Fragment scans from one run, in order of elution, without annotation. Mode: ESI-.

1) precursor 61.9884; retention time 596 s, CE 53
61.988 | 100

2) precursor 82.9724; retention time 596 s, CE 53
66.959 | 100

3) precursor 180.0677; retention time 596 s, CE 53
176.464 | 42 / 164.046 | 100 / 91.990 | 59 / 72.010 | 52 / 59.162 | 31 / 51.517 | 29 / 51.199 | 27

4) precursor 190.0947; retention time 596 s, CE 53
190.094 | 100 / 172.072 | 67 / 127.079 | 58 / 99.056 | 35 / 91.993 | 39 / 75.013 | 50 / 55.963 | 28

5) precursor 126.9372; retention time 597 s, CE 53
98.533 | 10 / 91.991 | 11 / 86.774 | 10 / 82.946 | 100 / 51.191 | 10

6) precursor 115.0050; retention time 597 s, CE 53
71.014 | 100 / 68.498 | 52 / 64.203 | 49

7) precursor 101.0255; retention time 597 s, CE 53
97.003 | 100 / 86.697 | 93 / 63.291 | 86

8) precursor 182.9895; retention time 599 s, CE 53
112.987 | 26 / 68.996 | 100

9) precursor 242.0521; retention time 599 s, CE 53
185.349 | 4 / 137.947 | 3 / 99.820 | 3 / 91.990 | 5 / 61.988 | 100

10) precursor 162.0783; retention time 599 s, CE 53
140.660 | 92 / 98.564 | 87 / 82.966 | 86 / 69.496 | 90 / 69.450 | 97 / 68.381 | 100 / 61.664 | 80 / 56.068 | 72

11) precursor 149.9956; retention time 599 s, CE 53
126.110 | 100 / 121.075 | 94 / 116.351 | 100 / 87.349 | 89 / 61.953 | 72

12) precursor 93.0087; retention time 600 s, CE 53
93.010 | 100 / 79.273 | 38 / 77.763 | 34 / 77.506 | 40 / 72.164 | 44 / 70.596 | 43 / 67.844 | 36 / 67.294 | 37 / 65.014 | 50 / 50.620 | 32

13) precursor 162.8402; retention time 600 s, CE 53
162.840 | 100 / 157.172 | 8 / 157.127 | 8 / 103.010 | 10 / 91.990 | 11

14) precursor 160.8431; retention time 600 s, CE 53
160.843 | 100 / 95.885 | 13 / 91.994 | 18 / 91.989 | 19 / 69.051 | 10

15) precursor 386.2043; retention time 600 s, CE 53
386.206 | 100 / 252.054 | 22 / 228.172 | 40 / 129.105 | 36 / 116.111 | 24 / 106.854 | 20 / 91.992 | 42 / 88.041 | 51 / 78.874 | 20

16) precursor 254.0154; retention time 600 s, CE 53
92.965 | 4 / 91.992 | 4 / 71.076 | 3 / 61.988 | 100

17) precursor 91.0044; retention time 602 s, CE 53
89.273 | 90 / 75.168 | 84 / 70.237 | 100

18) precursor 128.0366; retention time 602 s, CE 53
128.037 | 100 / 99.043 | 7 / 98.128 | 7 / 91.991 | 13 / 69.023 | 7 / 58.938 | 6

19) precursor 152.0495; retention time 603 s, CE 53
116.278 | 25 / 111.559 | 25 / 91.995 | 47 / 91.989 | 100 / 67.705 | 22 / 55.850 | 26

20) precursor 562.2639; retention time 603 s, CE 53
562.267 | 100 / 539.132 | 17 / 442.185 | 14 / 182.131 | 21 / 158.063 | 13 / 115.089 | 33 / 91.992 | 18 / 73.041 | 37

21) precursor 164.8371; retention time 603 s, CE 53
164.838 | 100 / 111.846 | 38 / 101.064 | 27 / 91.991 | 50 / 62.033 | 25

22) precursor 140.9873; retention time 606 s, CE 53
91.990 | 100 / 88.914 | 82 / 78.442 | 80 / 74.441 | 83 / 65.137 | 68 / 50.737 | 71

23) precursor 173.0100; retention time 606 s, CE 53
156.108 | 28 / 154.949 | 34 / 141.842 | 30 / 112.991 | 32 / 91.991 | 100 / 56.051 | 20

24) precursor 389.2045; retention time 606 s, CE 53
389.208 | 57 / 129.105 | 39 / 91.991 | 100 / 87.057 | 43 / 74.025 | 31 / 54.918 | 23

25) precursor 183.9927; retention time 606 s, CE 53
161.832 | 21 / 113.991 | 22 / 69.999 | 64 / 68.996 | 100

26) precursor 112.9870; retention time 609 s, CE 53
68.996 | 100

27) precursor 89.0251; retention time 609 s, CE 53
89.025 | 100 / 87.009 | 3 / 78.702 | 2 / 71.663 | 2 / 59.014 | 2

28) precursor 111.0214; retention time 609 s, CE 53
111.022 | 100 / 91.992 | 14 / 70.460 | 10 / 66.353 | 8 / 51.062 | 9

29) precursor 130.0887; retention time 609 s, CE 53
130.088 | 100 / 91.990 | 28 / 79.919 | 18 / 74.947 | 20 / 73.975 | 19 / 72.973 | 19

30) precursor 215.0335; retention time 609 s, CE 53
159.294 | 44 / 99.340 | 42 / 96.374 | 47 / 95.335 | 39 / 91.991 | 42 / 89.469 | 43 / 79.958 | 100 / 77.300 | 36 / 71.625 | 45 / 58.992 | 45

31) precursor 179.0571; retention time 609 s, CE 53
91.897 | 20 / 76.044 | 19 / 71.014 | 54 / 59.014 | 100

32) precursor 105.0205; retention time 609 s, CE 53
105.021 | 100 / 91.991 | 36 / 75.010 | 45 / 72.993 | 67 / 59.014 | 77

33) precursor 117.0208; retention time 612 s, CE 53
117.021 | 25 / 99.010 | 9 / 73.030 | 100

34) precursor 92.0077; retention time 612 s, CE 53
87.552 | 100 / 84.687 | 87 / 81.349 | 92 / 67.964 | 97 / 65.100 | 93 / 55.475 | 87

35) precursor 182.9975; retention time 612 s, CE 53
112.987 | 27 / 101.026 | 7 / 80.966 | 6 / 68.996 | 100

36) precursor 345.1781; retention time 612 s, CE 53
345.179 | 66 / 169.867 | 34 / 103.069 | 39 / 91.995 | 56 / 91.989 | 100 / 88.041 | 35 / 73.041 | 70

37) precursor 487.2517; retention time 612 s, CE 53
487.255 | 100 / 281.071 | 38 / 227.738 | 33 / 133.154 | 32 / 129.105 | 56 / 122.849 | 39 / 91.993 | 42

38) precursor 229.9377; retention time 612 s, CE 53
197.970 | 14 / 156.812 | 18 / 133.019 | 17 / 124.973 | 14 / 112.987 | 19 / 108.098 | 14 / 97.933 | 29 / 91.990 | 24 / 69.999 | 23 / 68.996 | 100

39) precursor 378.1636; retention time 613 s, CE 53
226.903 | 23 / 168.209 | 19 / 91.991 | 68 / 61.988 | 100

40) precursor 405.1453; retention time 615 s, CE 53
405.147 | 100 / 131.069 | 60 / 97.095 | 57 / 91.991 | 71 / 74.025 | 49 / 67.062 | 51 / 59.961 | 52 / 57.951 | 49

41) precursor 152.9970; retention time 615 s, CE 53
152.997 | 20 / 143.823 | 5 / 87.772 | 5 / 82.799 | 6 / 78.959 | 100 / 73.337 | 5 / 71.740 | 5 / 56.739 | 5 / 54.727 | 5 / 51.471 | 5

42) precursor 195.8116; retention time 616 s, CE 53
191.563 | 68 / 160.844 | 100 / 101.406 | 60 / 70.248 | 48 / 58.300 | 73 / 55.883 | 56 / 55.740 | 56 / 53.515 | 56

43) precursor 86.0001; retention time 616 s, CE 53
86.000 | 100 / 84.444 | 15 / 78.413 | 16 / 71.288 | 14 / 69.026 | 15 / 62.342 | 14 / 58.799 | 14 / 56.124 | 17 / 53.741 | 16 / 53.381 | 15

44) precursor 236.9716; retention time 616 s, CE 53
188.678 | 98 / 146.244 | 91 / 132.675 | 95 / 131.989 | 100 / 91.994 | 98 / 80.436 | 90 / 70.233 | 80 / 68.702 | 89 / 67.164 | 81 / 65.248 | 81

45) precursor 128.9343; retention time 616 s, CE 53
84.944 | 100 / 79.748 | 27 / 68.629 | 26 / 62.305 | 25 / 57.287 | 27 / 54.029 | 24 / 50.899 | 26

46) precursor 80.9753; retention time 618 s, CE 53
69.062 | 100 / 63.014 | 94 / 58.975 | 95

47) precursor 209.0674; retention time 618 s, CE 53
167.926 | 38 / 161.648 | 42 / 129.231 | 39 / 91.992 | 100 / 60.912 | 41 / 51.825 | 33

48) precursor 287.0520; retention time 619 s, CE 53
195.108 | 38 / 176.038 | 31 / 149.997 | 33 / 111.021 | 100 / 91.991 | 72 / 64.042 | 32

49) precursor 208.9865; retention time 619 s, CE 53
172.983 | 79 / 118.915 | 100 / 112.198 | 81 / 96.180 | 75 / 90.164 | 85 / 64.100 | 66

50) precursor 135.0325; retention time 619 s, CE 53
135.032 | 100 / 92.026 | 86 / 75.009 | 50 / 65.015 | 27

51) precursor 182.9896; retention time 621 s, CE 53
112.987 | 23 / 68.996 | 100

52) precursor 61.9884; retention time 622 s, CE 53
61.988 | 100

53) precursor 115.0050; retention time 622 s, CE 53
91.992 | 100 / 86.722 | 23 / 71.837 | 23 / 67.072 | 21 / 64.687 | 21 / 58.069 | 22 / 54.583 | 20

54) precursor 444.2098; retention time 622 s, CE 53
444.212 | 100 / 274.950 | 16 / 225.124 | 16 / 180.988 | 17 / 155.084 | 24 / 129.105 | 22 / 128.036 | 73 / 88.041 | 23 / 73.041 | 20 / 67.031 | 12

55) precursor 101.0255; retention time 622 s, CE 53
101.026 | 37 / 91.989 | 100 / 86.987 | 35 / 84.952 | 36

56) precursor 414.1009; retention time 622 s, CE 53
414.103 | 100 / 397.796 | 38 / 334.159 | 42 / 187.870 | 35 / 138.837 | 41 / 91.991 | 54 / 87.997 | 37 / 87.057 | 43 / 80.966 | 51 / 74.025 | 50

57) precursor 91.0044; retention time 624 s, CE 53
87.153 | 80 / 87.137 | 82 / 86.712 | 100 / 60.333 | 74

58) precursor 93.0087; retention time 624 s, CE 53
93.011 | 100 / 79.194 | 49 / 68.738 | 58 / 51.145 | 38

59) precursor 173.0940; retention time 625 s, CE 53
173.094 | 100 / 154.950 | 35 / 129.105 | 69 / 116.074 | 71 / 112.990 | 34 / 91.992 | 20 / 73.041 | 25

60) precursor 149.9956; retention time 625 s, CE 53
122.449 | 100 / 120.665 | 86 / 71.980 | 75 / 52.674 | 65 / 50.600 | 69

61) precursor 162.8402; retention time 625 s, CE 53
162.840 | 100 / 76.019 | 20 / 52.702 | 15

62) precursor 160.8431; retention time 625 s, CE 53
160.843 | 100 / 150.090 | 22 / 91.993 | 47 / 91.988 | 20 / 51.924 | 16

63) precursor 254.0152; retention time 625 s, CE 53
196.920 | 9 / 91.993 | 9 / 69.880 | 7 / 61.988 | 100

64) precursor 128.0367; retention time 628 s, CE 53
128.037 | 100 / 92.079 | 11 / 91.994 | 20 / 91.989 | 15 / 84.985 | 9

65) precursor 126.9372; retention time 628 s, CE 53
100.260 | 38 / 91.989 | 77 / 89.217 | 35 / 82.947 | 100 / 81.260 | 35 / 80.239 | 34 / 66.550 | 33 / 65.820 | 28 / 50.336 | 29

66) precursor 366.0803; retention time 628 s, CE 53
178.817 | 63 / 176.863 | 60 / 170.060 | 54 / 91.993 | 100 / 84.867 | 50 / 69.055 | 55 / 58.030 | 51

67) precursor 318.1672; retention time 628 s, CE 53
241.005 | 96 / 217.679 | 100 / 209.693 | 91 / 151.528 | 95 / 87.415 | 98 / 82.604 | 88 / 58.925 | 81 / 55.346 | 79 / 55.111 | 96 / 51.578 | 88

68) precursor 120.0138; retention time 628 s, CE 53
109.973 | 76 / 102.229 | 68 / 91.989 | 100 / 81.307 | 71 / 64.551 | 62 / 62.585 | 71 / 59.057 | 68

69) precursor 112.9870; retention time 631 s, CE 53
112.987 | 4 / 68.996 | 100

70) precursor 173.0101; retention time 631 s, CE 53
154.949 | 59 / 129.105 | 62 / 116.073 | 43 / 112.989 | 100 / 91.990 | 44

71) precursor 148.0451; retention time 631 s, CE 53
117.910 | 67 / 91.992 | 100 / 84.909 | 54 / 71.048 | 51

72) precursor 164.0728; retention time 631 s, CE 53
164.073 | 64 / 151.134 | 64 / 121.055 | 69 / 91.991 | 100 / 85.954 | 61

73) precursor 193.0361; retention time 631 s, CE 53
171.261 | 32 / 168.211 | 36 / 91.993 | 100 / 61.878 | 30 / 60.214 | 35 / 59.014 | 34 / 54.765 | 31

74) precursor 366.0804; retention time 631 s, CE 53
295.680 | 100 / 242.277 | 79 / 91.992 | 99 / 80.098 | 77

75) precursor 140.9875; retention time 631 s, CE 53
85.875 | 12 / 80.966 | 100 / 74.298 | 13 / 69.669 | 12 / 60.665 | 12 / 60.335 | 16

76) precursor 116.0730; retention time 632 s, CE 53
116.073 | 100 / 111.913 | 45 / 91.993 | 81 / 58.902 | 40

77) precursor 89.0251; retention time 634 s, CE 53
89.025 | 100 / 87.010 | 2 / 82.623 | 2 / 71.014 | 2 / 65.838 | 1

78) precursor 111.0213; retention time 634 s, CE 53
111.021 | 100 / 107.231 | 15 / 104.499 | 14 / 81.428 | 15 / 80.749 | 16 / 63.504 | 14 / 51.721 | 13

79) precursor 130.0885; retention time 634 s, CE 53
130.089 | 100 / 113.984 | 23 / 88.041 | 26 / 66.087 | 19

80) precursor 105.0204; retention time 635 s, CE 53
105.020 | 100 / 91.990 | 42 / 75.009 | 50 / 72.993 | 33 / 61.038 | 19 / 59.014 | 58 / 56.078 | 18

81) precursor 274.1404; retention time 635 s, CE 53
274.139 | 81 / 143.121 | 67 / 91.993 | 100 / 91.988 | 62 / 75.056 | 46

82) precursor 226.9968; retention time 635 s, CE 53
218.933 | 70 / 91.993 | 100 / 71.014 | 73 / 59.931 | 46 / 58.999 | 45

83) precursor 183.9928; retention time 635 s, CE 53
91.990 | 22 / 69.999 | 40 / 68.996 | 100 / 60.979 | 14

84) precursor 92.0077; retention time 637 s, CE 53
65.486 | 100 / 56.649 | 90 / 56.574 | 98

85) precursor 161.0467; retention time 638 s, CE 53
115.121 | 58 / 71.014 | 100 / 66.997 | 60 / 62.094 | 59

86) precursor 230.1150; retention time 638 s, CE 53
173.210 | 14 / 116.073 | 32 / 113.991 | 16 / 112.987 | 22 / 102.920 | 14 / 91.991 | 39 / 69.999 | 24 / 68.996 | 100

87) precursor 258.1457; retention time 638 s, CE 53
172.387 | 89 / 149.450 | 93 / 137.222 | 92 / 111.764 | 84 / 82.130 | 90 / 70.397 | 92 / 68.291 | 81 / 66.167 | 100 / 55.350 | 84 / 53.570 | 84

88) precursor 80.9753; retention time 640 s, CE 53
73.600 | 99 / 66.700 | 98 / 51.722 | 100

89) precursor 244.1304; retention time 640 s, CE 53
235.638 | 100 / 124.025 | 97 / 107.345 | 97 / 68.701 | 97 / 57.552 | 89

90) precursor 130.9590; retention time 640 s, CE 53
102.117 | 100 / 89.043 | 87 / 86.880 | 87 / 72.040 | 84

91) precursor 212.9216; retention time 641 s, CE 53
91.995 | 38 / 91.990 | 100 / 61.996 | 43 / 60.960 | 47

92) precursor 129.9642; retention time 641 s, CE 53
73.401 | 95 / 65.420 | 95 / 61.669 | 100 / 57.679 | 88 / 57.606 | 98 / 56.548 | 82 / 51.988 | 95

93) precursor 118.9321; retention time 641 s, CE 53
91.992 | 100 / 78.292 | 62 / 62.541 | 51 / 59.485 | 56 / 58.788 | 48 / 56.282 | 58 / 54.920 | 62 / 54.337 | 43 / 51.760 | 45

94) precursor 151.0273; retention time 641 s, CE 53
151.028 | 100 / 145.956 | 33 / 109.984 | 33 / 89.902 | 31

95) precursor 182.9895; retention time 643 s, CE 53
112.987 | 22 / 68.996 | 100

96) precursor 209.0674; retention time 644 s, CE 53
106.912 | 42 / 91.993 | 100 / 78.880 | 44 / 62.958 | 37

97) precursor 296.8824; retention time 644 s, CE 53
270.967 | 26 / 121.065 | 22 / 97.116 | 24 / 91.991 | 100 / 59.894 | 19

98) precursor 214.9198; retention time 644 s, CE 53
172.925 | 48 / 155.836 | 53 / 143.143 | 52 / 101.944 | 50 / 91.992 | 100 / 87.906 | 45 / 62.062 | 42

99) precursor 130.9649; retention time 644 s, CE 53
117.007 | 37 / 116.126 | 33 / 91.993 | 100 / 58.931 | 35

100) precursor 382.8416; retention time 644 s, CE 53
378.758 | 45 / 298.066 | 43 / 91.994 | 69 / 91.988 | 100

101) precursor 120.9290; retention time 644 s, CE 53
98.124 | 57 / 91.990 | 100

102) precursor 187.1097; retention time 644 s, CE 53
177.901 | 54 / 140.186 | 57 / 134.843 | 51 / 91.990 | 100 / 67.067 | 44

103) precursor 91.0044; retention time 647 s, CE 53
86.794 | 98 / 84.280 | 92 / 81.169 | 98 / 69.398 | 94 / 63.484 | 100 / 62.303 | 91

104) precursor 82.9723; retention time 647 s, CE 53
65.031 | 87 / 60.264 | 81 / 53.035 | 100

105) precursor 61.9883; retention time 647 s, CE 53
61.988 | 100

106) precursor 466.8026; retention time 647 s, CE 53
291.182 | 62 / 120.909 | 65 / 91.991 | 100 / 74.062 | 67 / 62.032 | 59

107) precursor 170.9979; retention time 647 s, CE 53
138.733 | 5 / 104.251 | 5 / 94.184 | 5 / 91.993 | 10 / 91.988 | 6 / 83.843 | 5 / 80.966 | 100 / 79.687 | 5 / 75.519 | 5 / 67.560 | 5

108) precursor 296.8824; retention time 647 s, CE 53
115.180 | 78 / 106.372 | 80 / 91.991 | 100 / 73.146 | 79 / 70.223 | 68 / 59.987 | 67 / 55.523 | 67 / 54.413 | 65 / 53.794 | 63 / 53.372 | 74

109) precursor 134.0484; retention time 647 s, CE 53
134.049 | 100 / 107.038 | 50 / 92.026 | 23 / 91.993 | 66 / 91.987 | 31

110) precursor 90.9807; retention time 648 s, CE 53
87.917 | 100 / 84.936 | 87 / 82.015 | 84 / 73.010 | 91 / 71.039 | 87 / 65.089 | 78 / 63.994 | 84 / 61.024 | 86 / 52.004 | 78 / 51.894 | 81

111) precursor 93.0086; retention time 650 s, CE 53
84.199 | 100

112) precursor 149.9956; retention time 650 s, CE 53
99.182 | 100 / 69.774 | 81

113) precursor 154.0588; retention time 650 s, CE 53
128.011 | 92 / 109.324 | 84 / 85.209 | 100 / 83.544 | 85 / 54.779 | 77 / 51.184 | 75

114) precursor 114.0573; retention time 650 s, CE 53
114.057 | 100 / 73.744 | 15 / 71.646 | 15 / 54.582 | 12 / 52.778 | 12 / 52.317 | 12

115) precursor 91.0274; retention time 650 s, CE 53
80.898 | 97 / 79.018 | 94 / 76.367 | 98 / 68.583 | 96 / 67.369 | 96 / 65.399 | 88 / 61.626 | 99 / 57.494 | 99 / 55.233 | 100

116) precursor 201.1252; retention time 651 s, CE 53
201.125 | 94 / 186.005 | 78 / 91.994 | 100 / 91.989 | 81 / 84.959 | 58 / 63.001 | 65

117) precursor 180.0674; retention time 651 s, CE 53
180.068 | 81 / 119.052 | 100 / 80.445 | 69 / 72.585 | 80 / 66.578 | 76 / 65.438 | 67 / 60.867 | 68 / 58.084 | 69

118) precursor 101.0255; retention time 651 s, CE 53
98.898 | 100 / 95.111 | 94 / 94.959 | 90 / 91.993 | 92 / 90.935 | 91 / 83.974 | 88 / 69.973 | 91 / 66.940 | 81 / 55.959 | 77 / 52.011 | 88

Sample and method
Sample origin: Mus musculus
Mass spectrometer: Thermo Q Exactive Orbitrap
Study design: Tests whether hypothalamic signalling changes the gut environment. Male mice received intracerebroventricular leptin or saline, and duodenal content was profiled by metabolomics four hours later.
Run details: material: duodenum intestinal content; treatment: intracerebroventricular leptin; dose: 3 µg per mouse; time: 4 h after injection; sample source: Intestinal content
Title: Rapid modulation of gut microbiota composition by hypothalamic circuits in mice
